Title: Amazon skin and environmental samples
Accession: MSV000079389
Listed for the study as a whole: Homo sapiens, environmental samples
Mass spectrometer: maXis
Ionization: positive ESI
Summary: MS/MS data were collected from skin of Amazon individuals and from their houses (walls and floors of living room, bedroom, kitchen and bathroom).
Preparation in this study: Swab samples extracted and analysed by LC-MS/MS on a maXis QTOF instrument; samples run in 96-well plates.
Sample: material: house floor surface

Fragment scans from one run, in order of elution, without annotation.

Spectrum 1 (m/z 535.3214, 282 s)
<peak mz="99.0829" i="7"/> / <peak mz="123.0804" i="9"/> / <peak mz="163.0766" i="7"/> / <peak mz="171.0988" i="9"/> / <peak mz="177.0588" i="11"/> / <peak mz="177.0870" i="9"/> / <peak mz="185.0799" i="9"/> / <peak mz="188.1139" i="6"/> / <peak mz="204.1010" i="6"/> / <peak mz="213.1121" i="10"/> / <peak mz="214.1130" i="9"/> / <peak mz="227.1311" i="12"/> / <peak mz="245.0642" i="7"/> / <peak mz="245.1557" i="6"/> / <peak mz="290.2266" i="6"/> / <peak mz="335.1800" i="11"/> / <peak mz="345.2165" i="6"/> / <peak mz="349.1905" i="8"/> / <peak mz="356.2759" i="6"/> / <peak mz="375.2964" i="9"/> / <peak mz="377.1927" i="10"/> / <peak mz="379.2058" i="9"/> / <peak mz="442.9116" i="7"/> / <peak mz="515.2977" i="7"/> / <peak mz="519.3370" i="7"/> / <peak mz="533.2100" i="9"/> / <peak mz="533.3041" i="50"/> / <peak mz="535.3206" i="100"/>

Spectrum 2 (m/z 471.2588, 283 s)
<peak mz="79.0543" i="38"/> / <peak mz="95.0861" i="29"/> / <peak mz="121.0635" i="36"/> / <peak mz="123.0818" i="34"/> / <peak mz="125.0952" i="29"/> / <peak mz="137.0274" i="23"/> / <peak mz="139.1134" i="52"/> / <peak mz="163.1143" i="32"/> / <peak mz="171.1007" i="30"/> / <peak mz="181.1202" i="35"/> / <peak mz="189.1125" i="38"/> / <peak mz="207.1054" i="30"/> / <peak mz="223.1473" i="30"/> / <peak mz="227.1269" i="83"/> / <peak mz="245.1414" i="38"/> / <peak mz="289.1779" i="30"/> / <peak mz="301.0963" i="30"/> / <peak mz="332.2122" i="24"/> / <peak mz="393.2270" i="24"/> / <peak mz="419.2841" i="28"/> / <peak mz="435.2723" i="32"/> / <peak mz="451.2707" i="24"/> / <peak mz="453.2484" i="51"/> / <peak mz="469.1908" i="25"/> / <peak mz="469.2385" i="56"/> / <peak mz="469.2748" i="42"/> / <peak mz="469.3236" i="27"/> / <peak mz="471.2557" i="100"/>

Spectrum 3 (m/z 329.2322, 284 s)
<peak mz="95.0843" i="13"/> / <peak mz="97.1001" i="10"/> / <peak mz="109.1026" i="10"/> / <peak mz="111.0818" i="9"/> / <peak mz="121.1014" i="11"/> / <peak mz="125.0958" i="9"/> / <peak mz="127.0768" i="8"/> / <peak mz="139.1118" i="13"/> / <peak mz="151.1113" i="8"/> / <peak mz="155.1076" i="12"/> / <peak mz="157.1224" i="43"/> / <peak mz="163.1082" i="12"/> / <peak mz="173.1187" i="10"/> / <peak mz="175.1083" i="10"/> / <peak mz="177.1274" i="11"/> / <peak mz="193.1229" i="23"/> / <peak mz="195.1353" i="14"/> / <peak mz="211.1337" i="40"/> / <peak mz="275.1997" i="10"/> / <peak mz="277.2131" i="13"/> / <peak mz="291.1971" i="14"/> / <peak mz="293.2108" i="100"/> / <peak mz="294.2171" i="21"/> / <peak mz="295.2257" i="28"/> / <peak mz="311.2207" i="44"/> / <peak mz="312.2249" i="17"/> / <peak mz="327.2142" i="17"/> / <peak mz="329.2292" i="76"/>

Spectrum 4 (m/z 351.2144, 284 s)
<peak mz="83.0850" i="11"/> / <peak mz="84.0518" i="6"/> / <peak mz="95.0855" i="8"/> / <peak mz="111.1231" i="6"/> / <peak mz="121.1078" i="7"/> / <peak mz="125.0978" i="6"/> / <peak mz="147.1086" i="6"/> / <peak mz="155.1059" i="6"/> / <peak mz="155.1413" i="10"/> / <peak mz="166.0809" i="6"/> / <peak mz="171.0170" i="6"/> / <peak mz="185.1313" i="6"/> / <peak mz="189.1234" i="9"/> / <peak mz="194.1208" i="6"/> / <peak mz="195.1198" i="13"/> / <peak mz="213.1163" i="6"/> / <peak mz="227.1837" i="6"/> / <peak mz="242.1073" i="6"/> / <peak mz="252.1038" i="6"/> / <peak mz="279.1228" i="7"/> / <peak mz="315.2014" i="9"/> / <peak mz="333.1696" i="8"/> / <peak mz="333.2962" i="9"/> / <peak mz="335.2251" i="7"/> / <peak mz="342.1631" i="6"/> / <peak mz="349.1934" i="16"/> / <peak mz="349.6762" i="6"/> / <peak mz="351.2128" i="100"/>

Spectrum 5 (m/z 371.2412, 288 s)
<peak mz="109.1001" i="31"/> / <peak mz="111.0812" i="19"/> / <peak mz="137.0956" i="20"/> / <peak mz="155.1075" i="28"/> / <peak mz="157.1254" i="14"/> / <peak mz="163.1109" i="15"/> / <peak mz="179.1440" i="15"/> / <peak mz="183.1324" i="13"/> / <peak mz="189.1663" i="16"/> / <peak mz="193.1233" i="20"/> / <peak mz="200.1638" i="17"/> / <peak mz="201.1261" i="15"/> / <peak mz="211.1366" i="23"/> / <peak mz="229.1445" i="24"/> / <peak mz="255.1631" i="19"/> / <peak mz="261.2219" i="18"/> / <peak mz="273.2323" i="14"/> / <peak mz="289.2112" i="15"/> / <peak mz="293.2234" i="20"/> / <peak mz="337.2333" i="16"/> / <peak mz="343.0852" i="19"/> / <peak mz="350.1746" i="14"/> / <peak mz="351.2356" i="16"/> / <peak mz="353.2299" i="31"/> / <peak mz="355.1450" i="20"/> / <peak mz="355.2500" i="21"/> / <peak mz="369.2264" i="25"/> / <peak mz="371.2413" i="100"/>

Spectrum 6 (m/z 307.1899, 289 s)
<peak mz="95.0857" i="14"/> / <peak mz="121.1013" i="21"/> / <peak mz="123.0782" i="19"/> / <peak mz="137.1019" i="16"/> / <peak mz="144.1049" i="16"/> / <peak mz="147.1203" i="26"/> / <peak mz="153.0946" i="14"/> / <peak mz="157.1004" i="22"/> / <peak mz="162.0551" i="14"/> / <peak mz="163.1071" i="19"/> / <peak mz="165.0935" i="22"/> / <peak mz="167.1150" i="14"/> / <peak mz="168.0956" i="20"/> / <peak mz="169.0438" i="18"/> / <peak mz="189.1042" i="15"/> / <peak mz="193.1222" i="15"/> / <peak mz="206.2080" i="17"/> / <peak mz="217.0874" i="14"/> / <peak mz="221.1458" i="15"/> / <peak mz="245.2021" i="18"/> / <peak mz="253.1551" i="14"/> / <peak mz="271.1646" i="15"/> / <peak mz="273.1887" i="16"/> / <peak mz="288.1658" i="20"/> / <peak mz="290.1822" i="15"/> / <peak mz="291.1975" i="46"/> / <peak mz="305.1710" i="20"/> / <peak mz="307.1877" i="100"/>

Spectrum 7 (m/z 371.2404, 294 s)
<peak mz="95.0878" i="5"/> / <peak mz="133.0966" i="6"/> / <peak mz="139.1133" i="5"/> / <peak mz="141.0865" i="5"/> / <peak mz="163.0740" i="4"/> / <peak mz="163.1109" i="5"/> / <peak mz="173.0970" i="5"/> / <peak mz="179.1039" i="7"/> / <peak mz="185.1123" i="9"/> / <peak mz="197.1544" i="6"/> / <peak mz="207.1385" i="4"/> / <peak mz="225.0739" i="5"/> / <peak mz="230.1305" i="4"/> / <peak mz="235.0725" i="5"/> / <peak mz="278.1339" i="4"/> / <peak mz="285.1590" i="4"/> / <peak mz="300.1224" i="6"/> / <peak mz="301.1841" i="5"/> / <peak mz="319.1964" i="4"/> / <peak mz="321.1350" i="5"/> / <peak mz="321.2027" i="5"/> / <peak mz="352.2036" i="5"/> / <peak mz="354.2412" i="7"/> / <peak mz="355.2246" i="4"/> / <peak mz="355.7057" i="5"/> / <peak mz="356.0995" i="6"/> / <peak mz="369.1932" i="7"/> / <peak mz="371.2395" i="100"/>

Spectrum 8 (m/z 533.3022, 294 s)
<peak mz="139.0782" i="13"/> / <peak mz="143.0733" i="12"/> / <peak mz="145.0993" i="11"/> / <peak mz="163.1112" i="10"/> / <peak mz="171.0980" i="14"/> / <peak mz="173.1330" i="11"/> / <peak mz="199.0958" i="10"/> / <peak mz="213.1136" i="10"/> / <peak mz="227.1254" i="16"/> / <peak mz="231.1238" i="9"/> / <peak mz="237.1505" i="9"/> / <peak mz="291.1595" i="11"/> / <peak mz="293.1432" i="10"/> / <peak mz="373.2231" i="9"/> / <peak mz="393.2216" i="12"/> / <peak mz="397.2227" i="10"/> / <peak mz="401.2169" i="9"/> / <peak mz="415.2464" i="11"/> / <peak mz="459.2708" i="10"/> / <peak mz="471.2786" i="10"/> / <peak mz="479.2801" i="10"/> / <peak mz="496.3479" i="10"/> / <peak mz="497.3223" i="9"/> / <peak mz="503.2831" i="9"/> / <peak mz="515.2822" i="17"/> / <peak mz="531.2941" i="36"/> / <peak mz="531.3467" i="13"/> / <peak mz="533.3049" i="100"/>

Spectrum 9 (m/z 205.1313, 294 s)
<peak mz="81.0714" i="12"/> / <peak mz="101.0629" i="20"/> / <peak mz="133.1044" i="19"/> / <peak mz="145.0658" i="10"/> / <peak mz="149.0240" i="10"/> / <peak mz="149.1333" i="16"/> / <peak mz="158.0812" i="13"/> / <peak mz="161.1352" i="11"/> / <peak mz="162.0348" i="8"/> / <peak mz="170.0757" i="20"/> / <peak mz="175.0847" i="16"/> / <peak mz="177.1292" i="15"/> / <peak mz="178.1308" i="3"/> / <peak mz="181.0961" i="33"/> / <peak mz="183.0705" i="17"/> / <peak mz="183.1001" i="16"/> / <peak mz="185.1556" i="6"/> / <peak mz="187.0867" i="14"/> / <peak mz="188.1214" i="14"/> / <peak mz="194.1014" i="18"/> / <peak mz="201.0423" i="13"/> / <peak mz="205.1303" i="100"/>

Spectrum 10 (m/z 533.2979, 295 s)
<peak mz="99.0433" i="45"/> / <peak mz="123.0407" i="31"/> / <peak mz="125.0954" i="46"/> / <peak mz="135.0796" i="33"/> / <peak mz="137.0586" i="33"/> / <peak mz="143.0733" i="30"/> / <peak mz="171.0971" i="35"/> / <peak mz="184.0738" i="45"/> / <peak mz="185.0772" i="40"/> / <peak mz="187.1139" i="35"/> / <peak mz="213.1118" i="37"/> / <peak mz="227.1292" i="32"/> / <peak mz="231.1246" i="42"/> / <peak mz="245.1424" i="34"/> / <peak mz="249.1443" i="45"/> / <peak mz="251.1263" i="58"/> / <peak mz="333.2016" i="39"/> / <peak mz="355.2121" i="47"/> / <peak mz="359.2094" i="41"/> / <peak mz="369.2311" i="31"/> / <peak mz="373.2144" i="54"/> / <peak mz="387.2358" i="33"/> / <peak mz="513.2741" i="44"/> / <peak mz="514.2705" i="35"/> / <peak mz="515.2855" i="52"/> / <peak mz="517.3118" i="54"/> / <peak mz="518.3176" i="32"/> / <peak mz="531.2968" i="100"/>

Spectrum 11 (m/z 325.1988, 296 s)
<peak mz="117.0717" i="31"/> / <peak mz="124.0461" i="31"/> / <peak mz="125.0968" i="62"/> / <peak mz="142.0835" i="35"/> / <peak mz="154.1196" i="45"/> / <peak mz="163.1096" i="83"/> / <peak mz="167.1047" i="45"/> / <peak mz="170.1665" i="31"/> / <peak mz="179.1093" i="35"/> / <peak mz="187.1112" i="31"/> / <peak mz="195.1414" i="38"/> / <peak mz="199.0434" i="40"/> / <peak mz="208.1377" i="60"/> / <peak mz="209.1154" i="39"/> / <peak mz="217.1167" i="31"/> / <peak mz="253.1560" i="37"/> / <peak mz="261.1955" i="32"/> / <peak mz="268.1235" i="32"/> / <peak mz="289.1763" i="80"/> / <peak mz="291.1940" i="59"/> / <peak mz="307.1898" i="71"/> / <peak mz="308.2047" i="35"/> / <peak mz="308.2304" i="39"/> / <peak mz="309.2013" i="50"/> / <peak mz="310.2527" i="31"/> / <peak mz="315.1743" i="37"/> / <peak mz="323.1797" i="50"/> / <peak mz="325.2012" i="100"/>

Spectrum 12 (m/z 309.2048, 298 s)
<peak mz="95.0859" i="14"/> / <peak mz="106.0761" i="20"/> / <peak mz="112.0893" i="14"/> / <peak mz="116.1069" i="13"/> / <peak mz="121.1000" i="19"/> / <peak mz="123.0783" i="13"/> / <peak mz="125.0956" i="27"/> / <peak mz="135.0797" i="32"/> / <peak mz="143.0877" i="15"/> / <peak mz="147.1151" i="20"/> / <peak mz="165.0910" i="13"/> / <peak mz="167.1074" i="16"/> / <peak mz="177.1241" i="24"/> / <peak mz="187.0814" i="14"/> / <peak mz="195.1416" i="15"/> / <peak mz="199.0657" i="14"/> / <peak mz="203.1904" i="18"/> / <peak mz="247.1695" i="15"/> / <peak mz="257.1883" i="20"/> / <peak mz="275.2018" i="90"/> / <peak mz="277.1470" i="14"/> / <peak mz="289.1854" i="15"/> / <peak mz="290.2130" i="16"/> / <peak mz="291.1957" i="40"/> / <peak mz="291.2499" i="16"/> / <peak mz="293.1760" i="28"/> / <peak mz="293.2119" i="79"/> / <peak mz="309.2024" i="100"/>

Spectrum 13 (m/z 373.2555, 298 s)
<peak mz="100.1167" i="4"/> / <peak mz="126.1072" i="4"/> / <peak mz="127.1148" i="4"/> / <peak mz="144.0548" i="4"/> / <peak mz="155.1134" i="4"/> / <peak mz="167.1079" i="8"/> / <peak mz="170.0898" i="4"/> / <peak mz="180.1184" i="4"/> / <peak mz="183.1006" i="5"/> / <peak mz="199.1414" i="4"/> / <peak mz="209.1553" i="6"/> / <peak mz="260.1692" i="4"/> / <peak mz="272.1829" i="4"/> / <peak mz="282.1302" i="4"/> / <peak mz="291.1909" i="4"/> / <peak mz="295.1291" i="4"/> / <peak mz="301.1843" i="5"/> / <peak mz="301.2154" i="4"/> / <peak mz="336.2210" i="6"/> / <peak mz="337.2367" i="4"/> / <peak mz="339.3014" i="5"/> / <peak mz="347.1458" i="4"/> / <peak mz="353.1797" i="4"/> / <peak mz="353.2710" i="5"/> / <peak mz="355.2033" i="6"/> / <peak mz="355.2643" i="4"/> / <peak mz="371.2408" i="22"/> / <peak mz="373.2560" i="100"/>

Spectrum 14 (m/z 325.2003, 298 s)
<peak mz="83.0513" i="53"/> / <peak mz="93.0714" i="36"/> / <peak mz="95.0874" i="32"/> / <peak mz="105.0718" i="38"/> / <peak mz="125.0991" i="53"/> / <peak mz="135.0773" i="30"/> / <peak mz="139.0760" i="46"/> / <peak mz="153.1366" i="32"/> / <peak mz="154.1247" i="100"/> / <peak mz="167.1055" i="67"/> / <peak mz="177.1267" i="30"/> / <peak mz="179.1021" i="46"/> / <peak mz="181.0869" i="36"/> / <peak mz="195.1006" i="31"/> / <peak mz="213.0613" i="49"/> / <peak mz="230.1216" i="34"/> / <peak mz="243.0333" i="34"/> / <peak mz="263.1599" i="39"/> / <peak mz="271.2067" i="36"/> / <peak mz="279.1562" i="32"/> / <peak mz="280.2335" i="33"/> / <peak mz="285.2756" i="47"/> / <peak mz="289.1805" i="74"/> / <peak mz="307.1918" i="61"/> / <peak mz="308.1869" i="36"/> / <peak mz="309.2052" i="81"/> / <peak mz="323.1817" i="44"/> / <peak mz="323.2126" i="39"/>

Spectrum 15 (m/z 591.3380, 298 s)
<peak mz="121.1013" i="34"/> / <peak mz="125.1003" i="41"/> / <peak mz="135.0820" i="44"/> / <peak mz="149.0921" i="37"/> / <peak mz="157.0916" i="43"/> / <peak mz="167.0686" i="38"/> / <peak mz="171.1023" i="93"/> / <peak mz="183.0975" i="40"/> / <peak mz="215.1330" i="54"/> / <peak mz="225.1095" i="57"/> / <peak mz="225.1537" i="35"/> / <peak mz="227.1265" i="90"/> / <peak mz="228.1300" i="35"/> / <peak mz="245.1381" i="89"/> / <peak mz="249.1456" i="34"/> / <peak mz="269.1779" i="33"/> / <peak mz="307.1845" i="34"/> / <peak mz="319.1800" i="35"/> / <peak mz="335.2578" i="37"/> / <peak mz="379.3358" i="33"/> / <peak mz="385.2208" i="38"/> / <peak mz="399.2324" i="39"/> / <peak mz="413.2194" i="35"/> / <peak mz="445.2693" i="33"/> / <peak mz="537.3317" i="35"/> / <peak mz="573.3213" i="83"/> / <peak mz="574.3351" i="41"/> / <peak mz="589.3312" i="100"/>

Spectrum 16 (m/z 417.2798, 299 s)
<peak mz="97.1025" i="7"/> / <peak mz="109.1028" i="12"/> / <peak mz="125.0958" i="9"/> / <peak mz="148.1035" i="5"/> / <peak mz="153.0863" i="6"/> / <peak mz="155.1457" i="5"/> / <peak mz="171.0997" i="6"/> / <peak mz="189.1170" i="5"/> / <peak mz="195.1342" i="6"/> / <peak mz="211.0973" i="4"/> / <peak mz="227.1280" i="35"/> / <peak mz="229.1452" i="5"/> / <peak mz="231.1422" i="6"/> / <peak mz="234.1227" i="5"/> / <peak mz="235.2099" i="4"/> / <peak mz="245.1405" i="21"/> / <peak mz="277.1438" i="7"/> / <peak mz="285.1067" i="4"/> / <peak mz="287.1289" i="4"/> / <peak mz="290.1810" i="4"/> / <peak mz="381.2601" i="5"/> / <peak mz="398.2808" i="5"/> / <peak mz="399.2388" i="49"/> / <peak mz="400.2458" i="10"/> / <peak mz="415.2122" i="7"/> / <peak mz="415.2654" i="20"/> / <peak mz="415.3436" i="5"/> / <peak mz="417.2816" i="100"/>

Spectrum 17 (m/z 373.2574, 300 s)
<peak mz="95.0872" i="17"/> / <peak mz="97.0984" i="8"/> / <peak mz="109.1031" i="11"/> / <peak mz="111.0793" i="8"/> / <peak mz="125.1002" i="9"/> / <peak mz="127.1318" i="8"/> / <peak mz="133.1000" i="16"/> / <peak mz="137.1369" i="9"/> / <peak mz="143.1068" i="12"/> / <peak mz="165.1090" i="9"/> / <peak mz="171.0977" i="15"/> / <peak mz="172.1146" i="8"/> / <peak mz="177.0954" i="8"/> / <peak mz="189.1117" i="11"/> / <peak mz="205.1180" i="12"/> / <peak mz="217.0467" i="10"/> / <peak mz="246.1175" i="8"/> / <peak mz="250.1509" i="8"/> / <peak mz="272.1277" i="8"/> / <peak mz="319.2101" i="9"/> / <peak mz="336.2177" i="10"/> / <peak mz="337.2375" i="13"/> / <peak mz="339.2903" i="12"/> / <peak mz="353.2348" i="9"/> / <peak mz="353.2654" i="9"/> / <peak mz="355.2560" i="12"/> / <peak mz="371.1811" i="13"/> / <peak mz="373.2572" i="100"/>

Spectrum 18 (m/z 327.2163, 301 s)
<peak mz="107.0859" i="15"/> / <peak mz="117.0685" i="12"/> / <peak mz="119.0840" i="14"/> / <peak mz="123.1158" i="15"/> / <peak mz="136.0727" i="15"/> / <peak mz="137.0961" i="12"/> / <peak mz="137.1322" i="11"/> / <peak mz="139.0769" i="14"/> / <peak mz="147.1112" i="19"/> / <peak mz="149.0946" i="13"/> / <peak mz="163.1123" i="19"/> / <peak mz="167.1081" i="22"/> / <peak mz="185.0218" i="13"/> / <peak mz="195.0989" i="13"/> / <peak mz="209.1194" i="12"/> / <peak mz="229.1907" i="15"/> / <peak mz="257.1988" i="14"/> / <peak mz="273.1865" i="21"/> / <peak mz="289.1851" i="16"/> / <peak mz="291.1974" i="13"/> / <peak mz="305.1719" i="12"/> / <peak mz="307.1873" i="14"/> / <peak mz="309.2071" i="18"/> / <peak mz="309.2447" i="19"/> / <peak mz="310.2088" i="14"/> / <peak mz="311.2186" i="22"/> / <peak mz="325.1526" i="12"/> / <peak mz="327.2129" i="100"/>

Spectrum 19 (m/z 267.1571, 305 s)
<peak mz="113.0970" i="13"/> / <peak mz="119.0862" i="8"/> / <peak mz="121.0751" i="11"/> / <peak mz="127.0757" i="7"/> / <peak mz="135.0820" i="16"/> / <peak mz="141.0910" i="8"/> / <peak mz="149.0897" i="8"/> / <peak mz="156.0930" i="9"/> / <peak mz="159.1203" i="7"/> / <peak mz="168.0957" i="8"/> / <peak mz="184.0726" i="7"/> / <peak mz="185.0827" i="9"/> / <peak mz="185.1260" i="9"/> / <peak mz="205.1988" i="8"/> / <peak mz="206.1054" i="9"/> / <peak mz="206.1397" i="8"/> / <peak mz="209.1220" i="8"/> / <peak mz="215.1499" i="8"/> / <peak mz="232.1557" i="8"/> / <peak mz="233.1946" i="9"/> / <peak mz="235.0635" i="8"/> / <peak mz="239.1071" i="9"/> / <peak mz="239.1501" i="8"/> / <peak mz="249.1493" i="14"/> / <peak mz="249.1896" i="8"/> / <peak mz="251.1691" i="10"/> / <peak mz="251.2010" i="16"/> / <peak mz="267.1583" i="100"/>

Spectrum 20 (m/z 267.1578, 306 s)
<peak mz="93.0703" i="10"/> / <peak mz="95.0504" i="9"/> / <peak mz="102.0615" i="10"/> / <peak mz="109.1028" i="9"/> / <peak mz="113.0940" i="15"/> / <peak mz="123.0761" i="11"/> / <peak mz="135.0875" i="9"/> / <peak mz="137.1369" i="9"/> / <peak mz="139.0525" i="10"/> / <peak mz="151.1103" i="12"/> / <peak mz="153.0972" i="10"/> / <peak mz="157.0853" i="10"/> / <peak mz="162.1008" i="9"/> / <peak mz="163.1148" i="9"/> / <peak mz="165.0970" i="11"/> / <peak mz="172.0962" i="14"/> / <peak mz="179.0395" i="9"/> / <peak mz="179.1140" i="11"/> / <peak mz="191.1108" i="14"/> / <peak mz="193.0643" i="9"/> / <peak mz="209.1180" i="9"/> / <peak mz="219.1751" i="13"/> / <peak mz="231.1354" i="10"/> / <peak mz="233.1879" i="20"/> / <peak mz="249.1469" i="22"/> / <peak mz="249.1890" i="9"/> / <peak mz="251.1978" i="31"/> / <peak mz="267.1566" i="100"/>

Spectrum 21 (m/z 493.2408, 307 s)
<peak mz="99.0454" i="10"/> / <peak mz="99.0797" i="11"/> / <peak mz="113.0963" i="9"/> / <peak mz="131.0870" i="11"/> / <peak mz="171.1175" i="9"/> / <peak mz="179.0714" i="9"/> / <peak mz="181.1243" i="13"/> / <peak mz="189.1673" i="9"/> / <peak mz="195.0999" i="9"/> / <peak mz="197.1300" i="9"/> / <peak mz="225.1119" i="15"/> / <peak mz="227.0827" i="9"/> / <peak mz="241.1217" i="9"/> / <peak mz="245.1608" i="9"/> / <peak mz="263.1645" i="9"/> / <peak mz="265.1454" i="15"/> / <peak mz="281.2360" i="12"/> / <peak mz="303.1541" i="13"/> / <peak mz="327.6651" i="9"/> / <peak mz="385.1659" i="12"/> / <peak mz="394.1699" i="9"/> / <peak mz="433.2667" i="12"/> / <peak mz="475.2979" i="15"/> / <peak mz="490.2989" i="10"/> / <peak mz="491.2607" i="30"/> / <peak mz="491.2778" i="20"/> / <peak mz="491.2911" i="30"/> / <peak mz="493.2411" i="100"/>

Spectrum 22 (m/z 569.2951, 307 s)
<peak mz="107.0845" i="16"/> / <peak mz="135.0796" i="14"/> / <peak mz="155.1092" i="10"/> / <peak mz="157.0856" i="13"/> / <peak mz="161.1016" i="9"/> / <peak mz="199.0976" i="10"/> / <peak mz="213.1100" i="13"/> / <peak mz="223.1693" i="10"/> / <peak mz="227.1270" i="11"/> / <peak mz="239.1655" i="14"/> / <peak mz="245.1353" i="13"/> / <peak mz="251.1201" i="12"/> / <peak mz="285.2047" i="9"/> / <peak mz="289.1770" i="12"/> / <peak mz="317.1363" i="11"/> / <peak mz="365.1867" i="9"/> / <peak mz="381.1826" i="16"/> / <peak mz="382.1842" i="10"/> / <peak mz="395.2068" i="9"/> / <peak mz="409.2264" i="15"/> / <peak mz="451.2709" i="10"/> / <peak mz="517.3215" i="12"/> / <peak mz="551.3215" i="13"/> / <peak mz="555.2740" i="10"/> / <peak mz="566.3764" i="29"/> / <peak mz="567.3166" i="29"/> / <peak mz="567.3728" i="13"/> / <peak mz="569.2949" i="100"/>

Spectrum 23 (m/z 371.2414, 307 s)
<peak mz="86.0614" i="10"/> / <peak mz="109.0992" i="21"/> / <peak mz="111.1148" i="17"/> / <peak mz="125.0989" i="12"/> / <peak mz="144.0667" i="12"/> / <peak mz="144.0954" i="10"/> / <peak mz="151.1112" i="16"/> / <peak mz="155.1054" i="11"/> / <peak mz="156.0880" i="11"/> / <peak mz="157.1005" i="10"/> / <peak mz="165.0884" i="10"/> / <peak mz="177.0632" i="10"/> / <peak mz="181.1257" i="18"/> / <peak mz="216.1220" i="10"/> / <peak mz="217.1110" i="10"/> / <peak mz="255.1624" i="11"/> / <peak mz="266.2097" i="11"/> / <peak mz="267.0732" i="10"/> / <peak mz="295.2213" i="15"/> / <peak mz="315.2380" i="11"/> / <peak mz="335.1997" i="11"/> / <peak mz="340.7307" i="11"/> / <peak mz="351.2097" i="14"/> / <peak mz="353.2348" i="17"/> / <peak mz="354.2355" i="22"/> / <peak mz="356.2461" i="10"/> / <peak mz="364.7386" i="10"/> / <peak mz="371.2413" i="100"/>

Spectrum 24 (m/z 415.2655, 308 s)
<peak mz="111.0813" i="11"/> / <peak mz="111.1148" i="11"/> / <peak mz="114.0922" i="11"/> / <peak mz="125.0957" i="14"/> / <peak mz="126.0626" i="9"/> / <peak mz="153.0652" i="11"/> / <peak mz="167.1099" i="10"/> / <peak mz="169.0895" i="10"/> / <peak mz="170.1199" i="10"/> / <peak mz="175.1111" i="11"/> / <peak mz="191.1081" i="12"/> / <peak mz="191.1438" i="12"/> / <peak mz="203.1025" i="12"/> / <peak mz="203.1293" i="11"/> / <peak mz="207.1284" i="9"/> / <peak mz="215.1324" i="19"/> / <peak mz="230.1457" i="9"/> / <peak mz="235.1580" i="9"/> / <peak mz="274.1797" i="10"/> / <peak mz="283.1496" i="11"/> / <peak mz="301.1541" i="10"/> / <peak mz="301.1774" i="11"/> / <peak mz="335.2922" i="12"/> / <peak mz="379.2072" i="10"/> / <peak mz="381.2005" i="12"/> / <peak mz="381.2626" i="12"/> / <peak mz="413.2141" i="19"/> / <peak mz="415.2655" i="100"/>

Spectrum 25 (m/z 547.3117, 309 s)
<peak mz="95.0506" i="45"/> / <peak mz="115.0767" i="43"/> / <peak mz="125.0970" i="63"/> / <peak mz="135.0821" i="44"/> / <peak mz="183.1138" i="50"/> / <peak mz="199.0995" i="52"/> / <peak mz="217.1458" i="54"/> / <peak mz="227.1295" i="100"/> / <peak mz="231.1227" i="48"/> / <peak mz="251.1234" i="49"/> / <peak mz="293.2088" i="45"/> / <peak mz="317.1338" i="52"/> / <peak mz="317.2003" i="45"/> / <peak mz="333.1808" i="60"/> / <peak mz="341.1968" i="45"/> / <peak mz="355.2072" i="61"/> / <peak mz="359.2124" i="48"/> / <peak mz="370.2280" i="43"/> / <peak mz="371.2360" i="54"/> / <peak mz="383.1985" i="48"/> / <peak mz="387.2018" i="44"/> / <peak mz="401.2161" i="88"/> / <peak mz="415.2287" i="93"/> / <peak mz="474.3295" i="45"/> / <peak mz="511.2924" i="59"/> / <peak mz="529.3046" i="52"/> / <peak mz="545.3054" i="60"/> / <peak mz="545.3632" i="93"/>

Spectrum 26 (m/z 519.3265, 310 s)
<peak mz="93.0780" i="7"/> / <peak mz="99.0428" i="11"/> / <peak mz="125.0965" i="8"/> / <peak mz="175.1112" i="7"/> / <peak mz="175.1507" i="8"/> / <peak mz="181.0830" i="8"/> / <peak mz="183.1541" i="7"/> / <peak mz="185.1180" i="9"/> / <peak mz="193.0865" i="10"/> / <peak mz="199.1051" i="9"/> / <peak mz="209.1290" i="7"/> / <peak mz="227.1818" i="8"/> / <peak mz="263.1633" i="9"/> / <peak mz="267.1498" i="8"/> / <peak mz="309.2454" i="7"/> / <peak mz="317.1361" i="7"/> / <peak mz="333.2056" i="8"/> / <peak mz="356.2614" i="7"/> / <peak mz="363.2210" i="11"/> / <peak mz="371.2218" i="8"/> / <peak mz="378.1770" i="10"/> / <peak mz="432.2745" i="8"/> / <peak mz="501.3120" i="16"/> / <peak mz="516.3168" i="8"/> / <peak mz="517.2804" i="30"/> / <peak mz="517.2924" i="29"/> / <peak mz="517.3117" i="30"/> / <peak mz="519.3244" i="100"/>

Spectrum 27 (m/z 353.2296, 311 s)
<peak mz="85.0665" i="14"/> / <peak mz="89.0576" i="17"/> / <peak mz="91.0533" i="12"/> / <peak mz="93.0645" i="12"/> / <peak mz="133.0844" i="12"/> / <peak mz="144.0692" i="12"/> / <peak mz="147.1107" i="17"/> / <peak mz="167.1066" i="15"/> / <peak mz="169.1024" i="12"/> / <peak mz="173.1358" i="11"/> / <peak mz="178.1416" i="16"/> / <peak mz="191.1494" i="12"/> / <peak mz="195.0935" i="12"/> / <peak mz="210.0917" i="12"/> / <peak mz="216.1425" i="11"/> / <peak mz="227.1158" i="12"/> / <peak mz="228.1326" i="11"/> / <peak mz="249.1959" i="12"/> / <peak mz="264.1606" i="12"/> / <peak mz="275.2045" i="16"/> / <peak mz="291.2018" i="17"/> / <peak mz="293.1789" i="24"/> / <peak mz="301.2200" i="12"/> / <peak mz="318.2759" i="13"/> / <peak mz="319.2242" i="14"/> / <peak mz="337.2791" i="12"/> / <peak mz="351.2169" i="44"/> / <peak mz="353.2284" i="100"/>

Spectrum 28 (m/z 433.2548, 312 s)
<peak mz="85.0628" i="7"/> / <peak mz="103.0560" i="8"/> / <peak mz="133.0622" i="13"/> / <peak mz="139.0502" i="8"/> / <peak mz="139.1181" i="8"/> / <peak mz="171.1014" i="7"/> / <peak mz="191.1850" i="8"/> / <peak mz="213.1222" i="9"/> / <peak mz="227.1816" i="10"/> / <peak mz="237.1559" i="7"/> / <peak mz="241.1085" i="7"/> / <peak mz="249.1427" i="8"/> / <peak mz="299.1659" i="7"/> / <peak mz="311.1639" i="8"/> / <peak mz="317.1736" i="9"/> / <peak mz="329.1720" i="7"/> / <peak mz="330.6778" i="7"/> / <peak mz="352.1939" i="7"/> / <peak mz="358.2187" i="8"/> / <peak mz="360.0836" i="9"/> / <peak mz="377.2710" i="8"/> / <peak mz="403.1004" i="22"/> / <peak mz="415.2482" i="9"/> / <peak mz="417.2560" i="10"/> / <peak mz="418.2607" i="10"/> / <peak mz="431.1712" i="8"/> / <peak mz="431.2448" i="14"/> / <peak mz="433.2556" i="100"/>

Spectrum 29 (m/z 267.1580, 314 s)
<peak mz="92.0259" i="19"/> / <peak mz="98.9843" i="20"/> / <peak mz="111.0834" i="13"/> / <peak mz="119.0840" i="21"/> / <peak mz="127.0802" i="14"/> / <peak mz="127.1144" i="25"/> / <peak mz="128.0772" i="13"/> / <peak mz="141.0957" i="12"/> / <peak mz="149.1334" i="11"/> / <peak mz="163.1098" i="12"/> / <peak mz="175.0927" i="15"/> / <peak mz="186.1174" i="12"/> / <peak mz="191.1054" i="19"/> / <peak mz="203.1791" i="18"/> / <peak mz="205.1220" i="12"/> / <peak mz="213.1049" i="13"/> / <peak mz="226.1581" i="12"/> / <peak mz="231.1723" i="12"/> / <peak mz="239.1071" i="12"/> / <peak mz="246.0738" i="12"/> / <peak mz="249.1498" i="18"/> / <peak mz="249.1829" i="19"/> / <peak mz="251.1595" i="23"/> / <peak mz="251.1996" i="21"/> / <peak mz="254.1174" i="12"/> / <peak mz="259.1954" i="15"/> / <peak mz="265.1390" i="17"/> / <peak mz="267.1568" i="100"/>

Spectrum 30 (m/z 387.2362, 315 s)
<peak mz="82.0753" i="20"/> / <peak mz="105.0671" i="28"/> / <peak mz="135.0844" i="22"/> / <peak mz="137.0950" i="19"/> / <peak mz="163.1107" i="21"/> / <peak mz="171.1015" i="22"/> / <peak mz="171.1249" i="24"/> / <peak mz="180.1532" i="20"/> / <peak mz="181.1231" i="25"/> / <peak mz="187.0652" i="23"/> / <peak mz="207.1233" i="21"/> / <peak mz="210.1176" i="24"/> / <peak mz="211.1033" i="24"/> / <peak mz="223.1309" i="19"/> / <peak mz="227.1308" i="26"/> / <peak mz="235.1734" i="19"/> / <peak mz="247.1509" i="21"/> / <peak mz="253.2006" i="20"/> / <peak mz="256.1002" i="29"/> / <peak mz="266.1288" i="21"/> / <peak mz="269.1763" i="22"/> / <peak mz="273.1406" i="27"/> / <peak mz="301.1500" i="22"/> / <peak mz="351.2537" i="21"/> / <peak mz="371.2332" i="23"/> / <peak mz="385.2319" i="28"/> / <peak mz="385.2931" i="26"/> / <peak mz="387.2318" i="100"/>
